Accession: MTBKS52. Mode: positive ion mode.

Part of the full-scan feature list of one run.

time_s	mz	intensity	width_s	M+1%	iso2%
165	169.976	8.1e0	4	-	-
165	251.065	7.1e0	2	-	-
167	100.515	7.1e0	4	-	-
167	112.961	1.1e1	5	-	-
167	120.086	8.9e0	4	-	-
168	404.125	5.0e1	3	-	-
168	156.970	8.9e0	5	-	-
168	308.084	3.5e1	5	-	-
168	405.133	1.1e1	4	-	-
170	111.026	1.8e1	10	-	-
170	422.133	1.7e1	4	-	-
170	117.941	1.0e1	8	-	-
170	149.024	5.1e0	6	-	-
172	112.018	6.9e0	6	-	-
172	219.047	5.4e1	4	-	-
172	383.079	7.1e0	4	-	-
173	186.956	2.2e1	5	-	-
173	111.023	2.2e1	4	-	-
174	189.123	3.5e1	4	-	-
174	159.967	9.6e0	6	-	-
174	169.978	8.5e0	9	-	-
174	182.982	6.1e0	6	-	-
174	158.008	1.4e1	9	-	-
177	120.084	5.1e0	6	-	-
177	243.126	5.1e1	4	-	-
177	112.961	1.3e1	7	-	-
177	139.022	1.1e1	5	-	-
177	110.021	8.1e0	6	-	-
178	158.001	9.5e0	6	-	-
178	405.119	6.1e0	4	-	-
179	117.943	8.1e0	3	-	-
180	332.217	8.1e0	4	-	-
180	113.970	5.2e1	4	-	-
180	111.028	2.2e1	5	-	-
181	169.972	9.8e0	2	-	-
182	147.048	6.7e0	4	-	-
184	450.118	1.1e1	3	-	-
184	158.005	9.1e0	4	-	-
184	391.240	5.1e0	4	-	-
184	298.087	3.0e1	4	-	-
